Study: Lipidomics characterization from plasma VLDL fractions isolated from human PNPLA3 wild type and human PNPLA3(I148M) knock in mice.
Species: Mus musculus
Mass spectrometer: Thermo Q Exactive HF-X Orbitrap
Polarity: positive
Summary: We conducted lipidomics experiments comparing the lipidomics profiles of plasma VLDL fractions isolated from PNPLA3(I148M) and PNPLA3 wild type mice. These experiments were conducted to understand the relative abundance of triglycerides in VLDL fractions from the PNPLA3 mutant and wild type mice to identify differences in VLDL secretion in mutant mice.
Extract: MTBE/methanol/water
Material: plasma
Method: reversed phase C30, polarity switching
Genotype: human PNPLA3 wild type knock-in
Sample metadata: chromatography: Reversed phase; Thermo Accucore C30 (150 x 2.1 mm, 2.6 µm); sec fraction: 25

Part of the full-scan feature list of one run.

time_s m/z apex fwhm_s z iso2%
1526 297.228 2.4e5 15 - -
1526 271.213 2.1e5 11 - -
1526 268.213 1.6e5 8 - -
1526 369.261 1.6e5 11 - -
1527 273.085 2.7e5 11 - -
1527 236.134 2.4e5 13 - -
1527 289.202 2.1e5 12 - -
1527 347.230 4.8e5 8 - -
1527 242.198 4.3e5 11 - -
1527 320.183 2.1e5 13 - -
1527 245.107 2.1e5 33 - -
1527 381.260 1.5e5 13 - -
1528 362.151 8.0e5 34 - -
1528 311.219 5.0e5 23 - -
1528 305.208 3.8e5 18 - -
1528 349.271 3.0e5 15 - -
1528 325.234 2.6e5 29 - -
1528 384.287 1.9e5 12 - -
1528 291.167 1.6e5 11 - -
1528 259.130 1.5e5 13 - -
1529 249.146 6.6e5 18 - -
1529 292.151 4.2e5 14 - -
1529 259.187 3.8e5 12 - -
1529 273.192 2.4e5 21 - -
1529 277.128 1.5e5 14 - -
1529 231.181 1.5e5 10 - -
1530 240.182 2.8e5 22 - -
1530 230.161 2.2e5 19 - -
1530 214.166 2.1e5 21 - -
1530 435.221 1.4e5 12 - -
1530 248.135 1.4e5 15 - -
1531 314.153 4.5e5 13 - -
1531 316.151 2.5e5 12 - -
1531 305.233 1.6e5 10 - -
1531 349.173 1.4e5 12 - -
1532 321.178 2.2e5 13 - -
1532 298.207 2.2e5 15 - -
1532 254.198 2.1e5 14 - -
1532 317.183 1.4e5 11 - -
1533 360.158 2.2e5 12 - -
